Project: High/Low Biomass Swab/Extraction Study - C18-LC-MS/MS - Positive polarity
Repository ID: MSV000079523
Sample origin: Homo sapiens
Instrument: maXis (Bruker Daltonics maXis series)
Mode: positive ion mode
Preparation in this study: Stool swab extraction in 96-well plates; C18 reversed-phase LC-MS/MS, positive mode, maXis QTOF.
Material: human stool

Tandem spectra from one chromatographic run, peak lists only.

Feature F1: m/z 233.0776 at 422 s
87.0455 / 18
131.9036 / 16
159.1161 / 16
172.0964 / 53
173.1118 / 13
174.1046 / 19
188.1007 / 20
197.0197 / 16
200.1296 / 15
206.7824 / 22
209.1449 / 14
215.0312 / 14
217.1003 / 19
233.0787 / 100

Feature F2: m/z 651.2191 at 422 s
337.1054 / 100
338.1052 / 32
339.1166 / 7
365.1340 / 9
648.3564 / 6
648.4196 / 11
649.2006 / 6
649.4114 / 7

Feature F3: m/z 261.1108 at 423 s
91.0339 / 73
176.1202 / 95
186.1075 / 66
188.0791 / 73
197.0088 / 100
198.0119 / 77
199.0821 / 80
202.1007 / 89
217.1357 / 87
221.0970 / 69
227.1240 / 73
242.1454 / 77
244.1263 / 87
249.0466 / 69

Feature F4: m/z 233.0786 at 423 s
87.0447 / 20
120.0552 / 16
130.0878 / 23
133.0686 / 20
158.0822 / 18
160.9981 / 22
166.1032 / 22
172.0975 / 29
173.1015 / 16
176.0780 / 21
190.1077 / 11
209.0683 / 26
220.9669 / 15
233.0799 / 100

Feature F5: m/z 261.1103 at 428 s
149.0580 / 61
159.0961 / 60
186.1135 / 100
189.0701 / 59
189.1412 / 52
191.1095 / 45
195.1962 / 60
203.1505 / 63
209.1594 / 47
214.0121 / 45
220.9934 / 34
221.1471 / 71
244.0889 / 63
259.2808 / 55

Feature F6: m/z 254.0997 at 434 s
83.0830 / 11
87.0566 / 12
109.1001 / 11
128.0818 / 14
129.0953 / 10
140.0707 / 12
153.1909 / 16
172.0973 / 100
194.0614 / 10
209.1334 / 12
219.2352 / 10
237.2233 / 12
239.1493 / 29
254.0995 / 71

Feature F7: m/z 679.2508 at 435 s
324.1007 / 5
337.1071 / 47
338.1094 / 9
339.1164 / 4
365.1368 / 100
366.1392 / 30
367.1445 / 5
379.2812 / 4
677.4575 / 4

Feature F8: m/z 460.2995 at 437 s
121.0964 / 21
149.1027 / 23
167.0832 / 22
177.1112 / 26
187.1530 / 21
254.1013 / 21
276.1654 / 23
290.8435 / 20
323.2029 / 25
449.8252 / 22
450.3191 / 28
457.3347 / 23
458.3359 / 29
460.3001 / 100

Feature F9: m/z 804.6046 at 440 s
89.0607 / 25
133.0878 / 58
177.1152 / 30
211.0881 / 25
247.9712 / 32
263.0430 / 29
267.0404 / 31
337.1061 / 42
353.1617 / 27
365.1328 / 47
395.2039 / 26
642.4922 / 29
801.5980 / 26
804.6023 / 100

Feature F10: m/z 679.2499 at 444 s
337.1043 / 32
338.1064 / 8
353.2616 / 6
365.1350 / 100
366.1388 / 19
367.1433 / 5
677.4772 / 38

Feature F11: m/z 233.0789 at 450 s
87.0463 / 33
88.0501 / 29
117.9599 / 29
128.9880 / 40
157.1037 / 32
168.1696 / 32
172.0988 / 100
173.1040 / 26
175.0386 / 30
188.0845 / 34
199.9216 / 22
200.0509 / 23
229.1238 / 22
233.0772 / 99

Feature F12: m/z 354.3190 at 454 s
104.0592 / 21
121.1006 / 19
147.0833 / 34
155.1631 / 20
158.9654 / 17
161.0957 / 18
172.1033 / 20
294.1175 / 18
303.3057 / 18
313.2882 / 21
331.3027 / 100
352.2279 / 18
352.3573 / 26
354.3208 / 66

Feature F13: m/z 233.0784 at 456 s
172.0936 / 58
173.1089 / 19
178.9968 / 40
186.1097 / 22
197.0111 / 30
206.1536 / 32
209.0698 / 25
211.1506 / 37
215.1300 / 23
215.1533 / 19
216.0993 / 21
216.1343 / 21
230.8873 / 21
233.0802 / 100

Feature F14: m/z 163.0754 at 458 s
98.0007 / 54
105.0341 / 100
119.9678 / 15
122.0872 / 87
143.9085 / 23
145.9549 / 45
146.0726 / 41
146.0895 / 52
163.0737 / 52

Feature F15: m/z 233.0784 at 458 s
116.9642 / 28
122.0630 / 23
158.0818 / 22
161.0705 / 23
163.0726 / 22
172.0962 / 41
173.1038 / 25
188.0869 / 21
192.1330 / 21
205.1301 / 22
215.0251 / 19
215.0455 / 21
215.1330 / 20
233.0819 / 100

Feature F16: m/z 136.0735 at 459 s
108.0581 / 20
109.0773 / 10
110.0972 / 17
119.0247 / 27
136.0757 / 100

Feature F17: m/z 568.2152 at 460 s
115.0990 / 16
183.0578 / 16
253.1515 / 14
254.1029 / 21
255.1071 / 13
258.1008 / 14
323.1745 / 13
337.1046 / 100
338.0958 / 22
365.1966 / 34
369.2160 / 13
511.0868 / 14
554.4492 / 13
565.3635 / 17

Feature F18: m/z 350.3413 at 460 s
95.0844 / 70
113.1345 / 78
143.1203 / 78
151.0939 / 61
152.1567 / 78
223.0969 / 80
265.0721 / 70
291.2439 / 73
307.2595 / 81
312.0806 / 67
317.2650 / 75
320.3143 / 66
333.2990 / 100
350.3431 / 61

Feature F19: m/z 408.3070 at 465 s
178.1227 / 34
209.0152 / 27
221.1777 / 30
250.1777 / 100
266.1782 / 34
266.2479 / 27
279.1865 / 28
314.7092 / 37
346.3422 / 27
376.3222 / 29
393.3473 / 34
406.1874 / 27
406.2964 / 37
406.3323 / 32

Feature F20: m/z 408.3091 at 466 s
80.9475 / 38
81.0174 / 61
137.0819 / 33
179.1273 / 33
221.1743 / 90
236.1648 / 39
250.1747 / 100
266.1740 / 36
267.1757 / 37
277.1706 / 40
351.2996 / 32
376.3296 / 36
406.2798 / 35
406.3341 / 33

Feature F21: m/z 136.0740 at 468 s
81.0675 / 15
107.0621 / 16
116.9815 / 13
136.0732 / 100

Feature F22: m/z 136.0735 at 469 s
95.0862 / 17
109.0710 / 28
136.0753 / 100

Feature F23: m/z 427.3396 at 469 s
97.9890 / 5
125.0021 / 5
158.1370 / 6
219.2087 / 6
241.0974 / 6
245.2238 / 6
285.7427 / 6
300.2116 / 6
331.2734 / 7
336.2240 / 6
341.1305 / 6
391.3439 / 7
425.3334 / 12
427.3391 / 100

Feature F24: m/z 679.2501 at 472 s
155.0939 / 4
337.1049 / 58
338.1122 / 18
365.1362 / 100
366.1375 / 26
367.1440 / 5
663.4684 / 6

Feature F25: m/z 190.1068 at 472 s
85.9857 / 35
87.0458 / 33
97.0740 / 35
108.0538 / 22
128.0682 / 27
130.0883 / 100
131.0895 / 27
134.0793 / 33
144.0636 / 31
148.0909 / 33
154.9602 / 30
171.0981 / 35

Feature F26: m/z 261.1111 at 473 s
81.0763 / 12
131.9719 / 7
175.1053 / 8
179.1192 / 9
186.1125 / 10
187.1500 / 10
198.0898 / 10
207.1511 / 7
218.1030 / 6
220.0983 / 10
227.1654 / 9
235.0508 / 6
237.1558 / 10
261.1093 / 100

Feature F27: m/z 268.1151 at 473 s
88.0443 / 23
98.9853 / 27
100.0683 / 36
112.0772 / 29
125.9864 / 29
172.0974 / 40
186.1119 / 100
193.1236 / 30
195.1152 / 33
209.1504 / 25
239.1469 / 23
249.1527 / 30
250.2083 / 25
253.1795 / 25

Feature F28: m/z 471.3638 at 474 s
104.1120 / 12
113.1342 / 12
121.1028 / 14
123.1152 / 12
138.0612 / 13
187.0412 / 13
199.1461 / 15
261.1115 / 14
287.1826 / 13
340.2130 / 14
383.1081 / 14
408.3782 / 14
469.3797 / 20
471.3650 / 100

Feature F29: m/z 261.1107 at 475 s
88.8802 / 16
121.0985 / 15
136.0874 / 22
137.0982 / 15
149.0554 / 14
172.0969 / 14
184.0973 / 12
188.0869 / 15
203.0952 / 14
203.1332 / 14
209.1591 / 14
220.8778 / 15
248.9677 / 12
261.1099 / 100

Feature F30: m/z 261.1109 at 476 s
98.0677 / 73
105.0820 / 76
125.0755 / 23
158.0769 / 62
160.0579 / 61
163.1159 / 80
164.0695 / 52
169.0938 / 96
175.0864 / 62
184.1028 / 34
190.0690 / 73
226.1517 / 100
235.0235 / 42
245.1615 / 83

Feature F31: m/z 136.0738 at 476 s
94.0672 / 29
117.9749 / 29
136.0718 / 100

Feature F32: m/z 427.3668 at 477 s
114.0936 / 100
153.1106 / 58
155.0568 / 89
161.1362 / 57
170.2021 / 72
175.1160 / 59
185.1321 / 69
234.2135 / 75
253.1070 / 55
267.0663 / 64
330.2536 / 64
425.2083 / 61
425.2867 / 67
425.3224 / 78

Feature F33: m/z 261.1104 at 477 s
136.0710 / 7
151.1085 / 9
167.0290 / 7
200.9204 / 9
203.1671 / 11
209.0899 / 10
219.1289 / 9
220.1661 / 6
243.0551 / 8
243.8834 / 8
244.1039 / 7
247.7987 / 8
259.1202 / 5
261.1107 / 100

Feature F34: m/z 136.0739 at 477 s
117.9575 / 21
136.0749 / 100

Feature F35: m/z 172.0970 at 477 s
87.0416 / 30
112.0940 / 24
113.0961 / 29
155.1079 / 37
172.0989 / 100

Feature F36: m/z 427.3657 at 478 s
91.0507 / 32
95.0473 / 32
95.0850 / 32
97.0641 / 48
111.0985 / 40
113.0750 / 35
153.1026 / 100
187.1527 / 37
202.0238 / 32
217.1878 / 37
230.1973 / 33
400.2110 / 36
400.4815 / 40
427.3646 / 64

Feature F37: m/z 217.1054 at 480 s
85.0188 / 24
93.0422 / 33
109.0751 / 37
133.0637 / 23
134.0633 / 21
138.0590 / 20
158.0794 / 46
158.1019 / 21
173.0019 / 14
174.9582 / 29
176.1067 / 27
178.1441 / 27
200.1126 / 32
217.1067 / 100

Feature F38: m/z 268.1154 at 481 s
87.0566 / 14
97.1034 / 19
101.0597 / 19
109.0939 / 18
129.0557 / 17
172.0949 / 17
173.1039 / 17
186.1125 / 25
205.0136 / 14
209.1139 / 13
238.0477 / 14
252.1243 / 14
260.7971 / 14
268.1189 / 100

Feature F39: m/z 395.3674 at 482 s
113.1280 / 41
159.1204 / 50
165.1741 / 47
167.0447 / 44
172.0939 / 38
172.1192 / 47
254.1012 / 46
257.2390 / 42
353.3636 / 38
355.2422 / 54
367.3881 / 38
379.3367 / 38
393.2372 / 100
395.3622 / 72

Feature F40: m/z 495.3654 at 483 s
124.0837 / 88
195.0686 / 100
245.0623 / 90
262.1188 / 86
272.0578 / 98
275.0139 / 90
341.2155 / 81
426.3270 / 88
441.2335 / 78
473.4230 / 80
476.4299 / 95
477.3547 / 98
493.2950 / 86
493.3451 / 95

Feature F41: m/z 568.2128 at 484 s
117.0333 / 17
127.1432 / 14
133.0805 / 14
172.0978 / 17
193.1131 / 14
254.1038 / 26
302.2480 / 14
337.1061 / 100
337.1511 / 16
338.1086 / 18
349.2947 / 15
422.3420 / 15
551.4593 / 16
551.5415 / 16

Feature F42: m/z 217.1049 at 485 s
84.9621 / 28
157.0764 / 13
158.0747 / 39
177.0845 / 31
198.1602 / 37
207.9164 / 34
215.1918 / 28
217.1076 / 100

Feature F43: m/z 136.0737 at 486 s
109.0753 / 40
136.0740 / 100

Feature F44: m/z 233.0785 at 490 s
87.0418 / 26
112.0773 / 24
130.0604 / 15
133.0454 / 19
172.0963 / 71
173.1019 / 30
175.0239 / 17
190.0991 / 26
191.0955 / 21
204.1092 / 19
233.0790 / 100

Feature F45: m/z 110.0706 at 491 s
98.0106 / 49
110.0734 / 100

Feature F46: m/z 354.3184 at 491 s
81.0675 / 18
99.1200 / 18
101.0453 / 22
111.1175 / 22
155.1336 / 19
157.1085 / 20
244.2222 / 19
266.2449 / 19
313.2896 / 25
314.3005 / 31
331.3033 / 58
332.3050 / 74
333.3078 / 24
354.3165 / 100

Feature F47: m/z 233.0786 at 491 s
87.0488 / 12
88.0463 / 16
95.0881 / 14
100.0724 / 4
148.1079 / 12
151.1112 / 15
170.1502 / 12
172.0938 / 41
173.1015 / 26
175.0976 / 15
191.0598 / 14
193.0658 / 8
217.1061 / 8
233.0792 / 100

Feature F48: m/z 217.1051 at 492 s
90.9750 / 27
97.0779 / 31
132.9881 / 36
146.9439 / 14
158.0819 / 54
174.0993 / 28
176.0777 / 22
176.9546 / 40
197.1173 / 49
198.1179 / 28
199.0874 / 17
204.0070 / 34
217.1018 / 100

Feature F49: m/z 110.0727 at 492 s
89.0097 / 44
92.0419 / 16
110.0723 / 100

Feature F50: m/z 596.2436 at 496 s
115.1158 / 11
170.9965 / 12
172.0988 / 11
186.1185 / 11
223.0399 / 12
243.1728 / 11
254.1033 / 23
337.1043 / 13
365.1356 / 100
366.1445 / 29
367.1385 / 14
589.9120 / 11
593.5097 / 17
594.1158 / 12

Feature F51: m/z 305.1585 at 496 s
115.0753 / 23
117.8819 / 23
149.1475 / 56
164.9082 / 28
191.0650 / 23
193.1235 / 23
235.1268 / 24
238.0749 / 32
244.1721 / 22
274.2321 / 34
289.0554 / 23
290.7006 / 43
303.1462 / 21
305.1624 / 100

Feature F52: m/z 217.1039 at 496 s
95.0841 / 35
112.0856 / 33
116.0713 / 25
118.0482 / 29
135.0941 / 37
158.0792 / 25
159.0104 / 48
172.0954 / 41
182.1170 / 16
192.9798 / 30
201.0894 / 39
217.1029 / 100

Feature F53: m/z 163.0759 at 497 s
90.9730 / 38
105.0353 / 100
106.0646 / 44
123.0867 / 40
163.0779 / 70

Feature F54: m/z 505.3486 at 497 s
89.0659 / 20
97.1014 / 28
199.0368 / 20
199.1294 / 23
219.0408 / 20
261.1132 / 18
275.0266 / 23
337.1085 / 43
380.2805 / 18
442.0390 / 21
481.3584 / 18
502.1719 / 20
503.2307 / 18
505.3521 / 100

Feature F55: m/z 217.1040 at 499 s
99.0407 / 15
134.0770 / 14
152.1197 / 15
158.0718 / 24
172.0955 / 13
175.1028 / 18
176.0802 / 18
177.0815 / 22
183.0979 / 14
183.1248 / 15
199.1630 / 18
201.0925 / 12
201.1348 / 13
217.1039 / 100

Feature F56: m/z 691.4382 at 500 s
80.9529 / 14
189.1300 / 14
209.0830 / 14
227.1239 / 23
337.0994 / 20
365.1395 / 22
415.2322 / 20
437.2188 / 23
473.5778 / 14
505.3461 / 26
654.4708 / 16
687.4462 / 14
689.4913 / 13
691.4395 / 100

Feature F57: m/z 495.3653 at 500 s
89.0584 / 40
124.0901 / 46
134.0909 / 39
171.1007 / 41
181.0911 / 38
181.1794 / 54
254.1075 / 78
337.1085 / 88
337.3294 / 46
357.2122 / 41
455.2153 / 56
493.3400 / 65
493.3685 / 43
495.3660 / 100

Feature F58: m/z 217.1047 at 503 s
80.9494 / 21
90.9769 / 20
101.0593 / 31
107.9650 / 24
114.0625 / 30
124.0392 / 20
156.8071 / 35
158.0832 / 36
159.0909 / 32
174.1282 / 24
192.0753 / 22
198.1151 / 36
201.1039 / 23
217.1060 / 100

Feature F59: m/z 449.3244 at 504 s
93.0672 / 42
107.0827 / 53
222.1267 / 44
262.1151 / 45
281.0236 / 46
317.2506 / 49
337.1054 / 66
359.2631 / 53
367.3500 / 47
415.3596 / 65
434.3595 / 71
447.3234 / 76
447.3786 / 43
449.3276 / 100

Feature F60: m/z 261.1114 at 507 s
80.9457 / 9
157.1033 / 8
163.1080 / 7
172.0693 / 9
185.1182 / 10
197.1058 / 9
201.1130 / 11
209.8985 / 8
214.1541 / 7
216.0758 / 8
219.1558 / 11
244.1442 / 7
245.1268 / 7
261.1120 / 100

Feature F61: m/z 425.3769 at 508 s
119.0873 / 86
149.1620 / 57
159.0004 / 61
189.1633 / 85
191.1790 / 79
205.1930 / 100
207.1709 / 65
244.2187 / 57
245.2189 / 75
271.2416 / 63
311.2735 / 67
423.3437 / 70
423.3952 / 69
425.3710 / 100

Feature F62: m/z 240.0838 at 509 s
81.0709 / 18
87.0490 / 16
97.0993 / 20
105.0350 / 17
109.0999 / 22
112.0750 / 17
117.0910 / 20
118.0957 / 20
158.0791 / 32
163.0790 / 16
172.0979 / 52
199.1263 / 18
201.1147 / 17
240.0863 / 100

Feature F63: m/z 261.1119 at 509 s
80.9493 / 85
101.0613 / 98
134.0794 / 95
158.0719 / 67
181.9858 / 59
184.1082 / 57
186.1207 / 85
199.1659 / 100
205.1046 / 93
216.1521 / 80
218.1414 / 38
228.0084 / 31
232.1156 / 90
241.1744 / 61

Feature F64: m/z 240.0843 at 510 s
81.0746 / 62
87.0399 / 37
105.0331 / 43
121.0810 / 41
133.0821 / 40
152.1394 / 44
163.0808 / 53
171.0981 / 51
172.0972 / 100
180.0732 / 36
184.1136 / 79
230.7425 / 14
240.0832 / 33

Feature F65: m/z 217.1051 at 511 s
80.9493 / 35
121.0657 / 28
154.1322 / 31
157.0710 / 24
158.0795 / 41
162.0865 / 20
163.1183 / 19
175.1080 / 34
177.0868 / 31
183.0979 / 14
189.1354 / 22
200.1266 / 16
201.0558 / 29
217.1040 / 100

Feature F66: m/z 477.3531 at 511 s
177.1662 / 31
198.1626 / 42
198.9751 / 25
227.2014 / 31
233.0768 / 27
250.1823 / 35
297.3212 / 27
305.2827 / 37
337.1026 / 56
337.1393 / 29
337.1685 / 30
365.1361 / 58
365.1922 / 27
477.3578 / 100

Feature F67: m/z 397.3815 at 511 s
85.1012 / 44
109.0979 / 45
112.1194 / 50
121.1019 / 47
147.1155 / 60
177.1662 / 43
203.1757 / 46
243.2079 / 43
301.2939 / 50
326.1330 / 44
338.3396 / 71
395.3695 / 80
395.3997 / 47
397.3828 / 100

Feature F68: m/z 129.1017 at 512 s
75.4989 / 53
129.1010 / 100

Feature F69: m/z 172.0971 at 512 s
87.0449 / 100
115.0562 / 37
128.0817 / 4
130.0581 / 34
154.1001 / 31
172.0997 / 100

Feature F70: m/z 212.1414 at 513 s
91.0527 / 46
99.0427 / 49
105.0330 / 38
111.0546 / 40
113.0666 / 38
125.0576 / 33
130.0865 / 32
131.0941 / 39
149.0651 / 43
152.0829 / 40
153.0727 / 44
177.1239 / 33
189.9895 / 44
212.1419 / 100

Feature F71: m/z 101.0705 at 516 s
100.0771 / 24
101.0735 / 100

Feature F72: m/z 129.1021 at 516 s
111.0586 / 18
129.1005 / 100

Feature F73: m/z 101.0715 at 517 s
91.5048 / 35
101.0719 / 100

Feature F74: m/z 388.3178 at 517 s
107.9733 / 14
113.1365 / 15
149.0263 / 18
149.0555 / 13
177.1107 / 14
187.0632 / 14
220.8721 / 14
242.0213 / 14
244.0794 / 13
254.0930 / 14
259.1871 / 17
350.2758 / 14
371.2294 / 15
388.3167 / 100

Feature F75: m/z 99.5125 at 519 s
78.3445 / 24
82.2712 / 20
99.5121 / 100

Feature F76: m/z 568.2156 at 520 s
156.9314 / 11
168.1073 / 10
172.0975 / 19
219.0759 / 11
254.0981 / 15
261.1178 / 12
285.8128 / 10
337.1039 / 100
365.1355 / 17
366.1385 / 10
367.2731 / 10
549.3985 / 10
566.4290 / 11
566.6816 / 10

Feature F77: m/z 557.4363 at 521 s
111.0796 / 8
121.1072 / 9
168.1100 / 7
212.0384 / 7
233.0766 / 7
249.0114 / 10
254.7351 / 7
255.1669 / 8
317.1723 / 7
388.3129 / 7
518.0672 / 7
523.3845 / 8
542.5975 / 8
557.4379 / 100

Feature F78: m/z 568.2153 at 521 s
97.0288 / 18
151.1012 / 23
172.0970 / 40
227.1174 / 21
229.1354 / 19
251.1330 / 20
254.0971 / 34
330.2171 / 18
337.1046 / 100
338.1077 / 48
340.8400 / 20
437.2238 / 20
544.5212 / 21
565.3339 / 20

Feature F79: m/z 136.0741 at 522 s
95.0629 / 36
136.0741 / 100

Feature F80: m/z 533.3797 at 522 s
153.0751 / 44
231.1413 / 42
254.1043 / 33
263.1686 / 33
272.1950 / 42
290.1690 / 40
292.1910 / 34
337.1111 / 40
338.1222 / 32
492.5370 / 52
516.3765 / 38
531.3394 / 62
531.4713 / 48
533.3743 / 100

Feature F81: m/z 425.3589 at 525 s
137.1309 / 10
143.1178 / 11
158.0820 / 11
159.0809 / 10
205.0477 / 11
235.2401 / 8
236.2505 / 12
239.2394 / 8
366.1456 / 8
367.3728 / 9
386.6853 / 10
395.7891 / 10
423.4289 / 11
425.3603 / 100

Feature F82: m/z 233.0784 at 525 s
87.0407 / 23
124.0348 / 30
130.0840 / 23
150.1035 / 23
156.0487 / 20
172.0975 / 100
173.0986 / 26
176.0883 / 30
185.8930 / 21
190.0801 / 20
190.1294 / 19
215.1303 / 19
218.1033 / 20
233.0767 / 93

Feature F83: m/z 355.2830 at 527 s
107.0827 / 14
156.9840 / 14
171.0878 / 14
197.1983 / 12
198.0704 / 11
210.0919 / 11
241.1467 / 12
248.2030 / 11
270.0933 / 14
301.1320 / 11
337.2893 / 11
339.0845 / 17
353.3574 / 24
355.2810 / 100

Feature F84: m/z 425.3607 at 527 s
101.0713 / 16
130.0945 / 16
144.0088 / 16
207.0712 / 19
208.0967 / 19
227.1207 / 18
268.9020 / 20
297.0952 / 18
324.3297 / 16
362.8521 / 16
383.2486 / 19
423.1774 / 17
423.2673 / 17
425.3599 / 100

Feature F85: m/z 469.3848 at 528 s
125.0599 / 13
129.0986 / 15
156.0561 / 12
172.0991 / 19
176.8568 / 14
213.0764 / 15
288.1642 / 12
401.2264 / 19
421.3605 / 12
430.3009 / 12
453.3677 / 14
467.3150 / 15
467.3672 / 13
469.3845 / 100

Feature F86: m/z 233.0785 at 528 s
90.9788 / 18
112.0858 / 15
126.9681 / 17
172.0984 / 55
173.1013 / 20
174.0836 / 22
176.0728 / 18
189.1574 / 16
190.9115 / 21
191.1267 / 17
193.1320 / 22
197.1145 / 18
216.1141 / 16
233.0803 / 100

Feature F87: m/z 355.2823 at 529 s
111.1133 / 11
143.1201 / 15
155.0617 / 12
171.1137 / 13
172.0897 / 13
181.0403 / 14
286.0653 / 12
303.8151 / 11
310.3141 / 12
315.0975 / 10
324.2149 / 11
353.2872 / 13
353.3283 / 13
355.2810 / 100

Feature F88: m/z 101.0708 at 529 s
100.5124 / 35
101.0717 / 100
101.3573 / 9

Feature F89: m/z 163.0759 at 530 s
84.9399 / 7
105.0350 / 69
124.0882 / 66
127.9782 / 70
141.0418 / 79
146.0679 / 84
147.0909 / 77
148.0860 / 64
158.9830 / 100

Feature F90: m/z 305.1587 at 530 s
124.0880 / 13
162.9053 / 12
171.0332 / 12
189.0563 / 16
191.0984 / 27
200.1099 / 19
200.8587 / 12
213.0823 / 15
218.1269 / 15
241.1160 / 19
258.2221 / 21
263.8240 / 16
303.2036 / 19
305.1548 / 100

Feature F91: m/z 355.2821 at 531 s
90.9750 / 17
214.9380 / 12
232.1976 / 15
237.1009 / 12
268.2635 / 12
281.1337 / 12
284.2937 / 13
284.3330 / 13
285.0677 / 11
313.1491 / 11
338.3398 / 17
353.1843 / 12
353.3491 / 16
355.2805 / 100
